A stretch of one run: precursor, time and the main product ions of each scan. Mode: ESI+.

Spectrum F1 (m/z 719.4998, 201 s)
719.504 999
717.597 6
716.514 7
703.541 8
662.474 16
524.851 8
523.464 8
454.247 14
453.241 18
436.240 18
435.320 6
435.229 123
323.848 6
299.258 15
144.025 6

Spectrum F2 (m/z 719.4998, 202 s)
454.247 55
453.250 59
437.239 47
436.237 278
435.235 999

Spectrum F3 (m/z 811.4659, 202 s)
811.471 999
808.447 5
806.706 17
777.572 41
737.528 14
688.072 8
620.375 5
345.248 44
299.094 9
194.912 10

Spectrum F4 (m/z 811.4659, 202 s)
811.472 999
794.605 14
794.569 21
769.588 18
531.262 37
529.271 6
510.375 16
397.151 13
272.054 20
265.112 11
249.176 24
240.125 18
123.040 15
116.080 55
59.060 34

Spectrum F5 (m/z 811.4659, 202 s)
811.472 999
788.440 28
768.611 24
768.543 26
739.561 48
725.530 36
700.545 26
655.532 24
559.375 34
463.338 25
416.246 71
397.166 63
383.117 23
360.294 42
334.159 30
321.233 27
293.075 57
95.083 33

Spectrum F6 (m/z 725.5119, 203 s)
725.513 999
484.315 12
208.203 14

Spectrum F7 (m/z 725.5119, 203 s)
725.516 999
601.504 12
515.332 10
484.281 8
483.293 28
246.992 26
87.043 28
57.069 14

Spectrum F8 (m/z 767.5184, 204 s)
767.522 999
765.547 15
763.396 48
752.638 54
655.382 62
644.565 46
613.427 23
603.150 63
560.424 25
487.328 38
450.118 27
449.106 28
415.045 18
393.103 23
262.121 93

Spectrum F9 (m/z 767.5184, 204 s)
767.526 999
711.570 43
639.431 72
627.483 73
617.415 44
566.504 47
561.527 68
537.318 70
531.461 63
487.271 90
437.402 85
375.211 66
331.183 112
299.257 52
279.233 110
175.142 180
174.122 143
73.047 197

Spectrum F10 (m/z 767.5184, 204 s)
767.525 999
726.602 391
623.529 372
545.448 345
369.215 262
287.158 377
238.111 359
211.128 226
198.974 303
191.180 385
131.065 279
129.040 445
111.113 259
105.067 457
96.088 489
89.056 581
83.087 719
69.067 323

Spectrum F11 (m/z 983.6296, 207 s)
983.643 999
978.708 11
976.984 22
956.947 18
913.293 21
909.437 10
877.643 14
729.923 11
728.419 33
727.394 125
725.486 20
711.810 9
680.836 16
657.580 14
613.273 9
310.925 18

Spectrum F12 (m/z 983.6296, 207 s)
983.637 999
942.423 13
924.580 13
795.639 15
729.408 36
728.428 46
728.392 47
727.400 160
699.400 16
671.333 36
615.521 19
596.386 13
472.346 30
446.100 18
393.269 33
373.107 27
222.026 22
166.083 14

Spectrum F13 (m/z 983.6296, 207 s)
983.643 285
730.414 58
729.413 216
728.406 447
727.401 999
191.952 46

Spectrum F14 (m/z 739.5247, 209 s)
739.532 999
701.497 5
590.935 17
504.137 15
503.110 15
497.304 9
483.302 10
313.278 8
141.164 5
115.035 10

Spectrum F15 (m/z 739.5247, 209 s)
739.535 999
736.523 12
734.984 7
517.524 8
497.321 20
483.318 10
483.284 16
357.202 7
355.067 13
316.239 9
269.166 7
91.037 12
61.027 9
57.069 11

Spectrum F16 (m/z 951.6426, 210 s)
951.649 999
947.224 7
946.865 6
945.696 6
885.686 6
875.865 8
856.540 9
721.370 8
713.417 7
696.412 14
695.410 83
685.367 9
309.980 5
233.173 7

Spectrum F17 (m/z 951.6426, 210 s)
951.650 999
881.225 8
826.040 8
713.438 16
697.421 9
697.400 13
696.417 54
695.412 187
678.225 15
646.140 12
577.500 8
482.376 11
346.309 9
312.142 12
276.114 31
154.084 10
132.096 28
123.040 12

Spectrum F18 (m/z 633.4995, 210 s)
633.505 999
629.408 6
573.514 9
387.356 9
341.320 12
337.300 8
293.202 12
283.266 24
223.122 11
170.999 6
160.037 6
85.098 10

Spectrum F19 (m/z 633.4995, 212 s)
633.508 999
618.526 39
617.540 20
615.570 17
575.412 12
515.491 20
480.479 23
297.270 37
293.207 16
284.259 27
283.264 229
269.250 20
255.225 55
144.084 31
99.121 63

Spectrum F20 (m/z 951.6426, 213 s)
951.644 999
780.419 31
703.420 157
695.442 34
222.997 169

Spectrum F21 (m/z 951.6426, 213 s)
951.654 999
817.528 120
785.751 155
781.851 384
779.553 108
696.407 255
695.410 380
671.386 202
638.421 128
508.353 96
459.376 225
369.328 84
350.730 108
303.232 120
196.107 120
154.088 79
87.038 183
85.065 179

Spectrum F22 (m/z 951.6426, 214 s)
839.705 168
697.401 217
696.433 244
696.407 236
695.414 999
610.282 353
600.218 158
518.328 194
489.282 185
449.314 279
443.221 204
435.228 272
349.198 228
151.142 229
101.094 165
83.088 173
59.048 932
56.057 199

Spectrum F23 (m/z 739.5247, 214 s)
737.481 124
736.740 154
736.252 114
736.168 89
735.385 119
677.573 91
651.573 87
575.495 91
564.688 490
501.532 109
487.370 218
483.287 157
433.267 387
299.250 999
180.104 183
154.081 381
137.127 596
85.104 883

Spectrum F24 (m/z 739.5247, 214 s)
723.538 388
712.457 907
601.547 362
561.438 375
556.443 332
509.368 368
497.293 989
487.416 368
467.404 343
435.227 451
402.226 662
349.236 303
345.279 341
317.274 953
235.123 400
189.162 838
157.124 652
146.116 999

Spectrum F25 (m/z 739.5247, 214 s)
696.595 266
684.573 275
671.483 253
573.524 231
497.302 264
484.291 730
483.321 584
483.296 764
459.271 341
437.315 319
431.385 319
331.140 224
284.261 325
263.123 242
223.133 304
198.974 999
161.095 531
95.044 272

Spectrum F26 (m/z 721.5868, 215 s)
721.595 999
445.304 7

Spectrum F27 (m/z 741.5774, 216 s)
741.581 999
738.161 13
737.922 7
714.008 10
681.567 38
643.555 5
532.439 15
460.432 14
458.305 22
316.200 13
182.128 22

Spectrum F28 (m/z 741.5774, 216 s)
741.585 999
683.576 24
643.566 23
572.512 26
567.377 40
487.403 39
472.170 27
463.271 19
415.032 39
383.232 22
319.180 35
293.127 31
277.205 31
237.102 25
153.126 80
129.982 50
59.063 37
55.052 74

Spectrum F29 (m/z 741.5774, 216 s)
741.585 999
726.586 74
725.466 69
685.560 62
683.608 76
671.550 125
667.549 60
623.583 58
569.372 57
543.501 58
306.133 55
262.165 73
233.189 61
233.105 78
221.115 98
154.076 90
146.911 69
95.083 86

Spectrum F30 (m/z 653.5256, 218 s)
653.531 999
621.549 8

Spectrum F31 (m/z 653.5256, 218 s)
653.531 999
141.090 8

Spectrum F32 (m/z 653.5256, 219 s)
653.531 999
639.510 6
624.697 5
539.483 7
531.964 8
403.211 8
397.283 7
369.252 8
341.211 5
221.110 11
221.076 15
207.028 6
171.112 12
109.104 20

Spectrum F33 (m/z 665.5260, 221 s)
665.534 999
648.038 6
644.856 6
562.465 5

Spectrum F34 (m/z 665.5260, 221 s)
665.535 999

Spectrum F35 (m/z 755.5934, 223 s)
755.599 999
753.200 41
688.425 30
628.481 37
615.364 102

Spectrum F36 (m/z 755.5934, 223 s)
669.407 534
558.476 874
557.830 127
557.440 471
555.456 421
484.029 729
301.185 637
247.135 999

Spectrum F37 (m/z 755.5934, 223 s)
755.602 999
697.592 110
671.503 254
669.632 88
669.572 137
668.611 153
627.509 257
571.552 102
570.478 27
531.446 306
514.312 113
241.080 154
229.156 193
210.081 350
154.081 65
131.065 447
57.069 445

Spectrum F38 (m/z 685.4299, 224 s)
685.438 999
681.513 6

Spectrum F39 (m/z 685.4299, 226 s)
685.437 999
685.327 7
685.300 7
684.236 7

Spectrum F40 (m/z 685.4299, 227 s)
685.924 7
685.740 11
685.565 37
685.519 61
685.434 999
685.354 18

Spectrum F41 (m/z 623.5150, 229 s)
623.522 999
619.790 6
567.296 42
341.307 9

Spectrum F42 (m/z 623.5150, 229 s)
623.519 999
620.504 6
66.735 32
61.851 23

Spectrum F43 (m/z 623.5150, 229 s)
623.519 999
511.239 77
351.185 88
274.174 42
109.101 126
72.090 166
69.067 223

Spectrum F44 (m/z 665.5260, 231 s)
665.533 999
662.277 7

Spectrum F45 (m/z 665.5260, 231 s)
665.530 999
623.133 7
609.406 18
608.369 9
553.329 9
552.331 11
497.266 5
418.368 10
353.981 24

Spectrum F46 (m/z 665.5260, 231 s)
665.530 999
661.708 15
609.386 18
554.951 13
554.350 18
553.326 75
552.329 16
498.261 10
497.260 61
496.287 6
413.329 12
383.232 30
311.297 65
309.263 33
283.267 54
106.965 12
97.104 23
58.074 9

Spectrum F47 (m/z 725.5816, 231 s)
725.592 999
721.566 9
712.225 44
685.424 88
529.453 31
515.433 28

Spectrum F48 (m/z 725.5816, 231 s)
725.588 999
710.665 77
668.553 29
660.142 88
642.328 49
613.547 72
595.527 35
587.475 29
405.355 214
361.341 38
261.107 99
139.147 38
80.023 32

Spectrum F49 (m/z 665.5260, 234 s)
665.528 999
662.366 7
648.407 6
552.339 10
321.140 15
208.071 29
171.097 66

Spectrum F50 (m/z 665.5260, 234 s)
665.529 999
661.405 20
609.396 73
553.341 49
497.263 55
160.034 49
104.048 25
85.102 32

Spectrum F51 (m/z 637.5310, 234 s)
637.537 999
594.628 6
281.047 6

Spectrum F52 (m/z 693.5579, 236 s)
693.565 999
690.224 6

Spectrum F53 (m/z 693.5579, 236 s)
693.565 999
678.569 6
624.378 8
125.136 5
59.062 8

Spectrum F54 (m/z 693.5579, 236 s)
693.565 999
639.301 10
495.257 22
419.306 18
249.103 15
155.046 30
133.103 12

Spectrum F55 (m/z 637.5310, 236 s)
637.536 999
634.023 7
471.972 5
398.331 7
267.244 24
149.057 12

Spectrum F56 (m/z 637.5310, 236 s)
637.540 999
569.480 14
530.617 13
342.312 54
311.295 24

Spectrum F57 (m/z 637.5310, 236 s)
637.535 999
635.103 19
635.051 32
440.286 47
332.249 19
283.058 11
281.047 10

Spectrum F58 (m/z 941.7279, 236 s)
941.742 999
938.382 7
937.018 7
736.524 11
735.492 9
715.580 8
685.436 7
684.351 10
675.468 9
658.510 15
658.457 16
657.467 102
497.275 16
487.424 8
400.307 10
278.134 7
105.074 9
60.066 7

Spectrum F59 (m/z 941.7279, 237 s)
941.739 999
940.196 14
939.687 11
919.866 30
879.225 19
773.323 14
658.477 72
657.471 273
627.510 12
589.464 12
526.389 22
503.738 23
471.272 23
468.304 19
441.802 16
415.323 16
163.071 23
154.087 16

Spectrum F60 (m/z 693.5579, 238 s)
693.560 999
692.031 11
690.558 12
566.125 13
560.856 13
523.709 10
308.088 33
159.116 13

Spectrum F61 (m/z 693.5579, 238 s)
693.565 999
618.532 11
591.452 38
536.319 91
301.978 35
110.060 65
101.067 78
59.047 40

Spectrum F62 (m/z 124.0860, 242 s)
124.089 924
107.061 206
98.962 101
84.044 42
83.938 45
83.060 999
77.037 40
70.063 107
68.934 102
68.024 106
67.978 44
67.933 251
67.035 106
66.033 171
57.936 594
55.933 136

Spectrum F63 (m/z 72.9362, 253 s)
72.935 999
58.063 619
55.933 555

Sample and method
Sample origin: Antarctic bacteria
MS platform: Agilent QTOF
This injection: treatment: sodium nitroprusside (SNP)
Study: Genomic and metabolomic analysis of Antarctic bacteria revealed culture and elicitation conditions for the production of antimicrobial compounds
Tags: Metabolome, Antarctic, Bacteria
Repository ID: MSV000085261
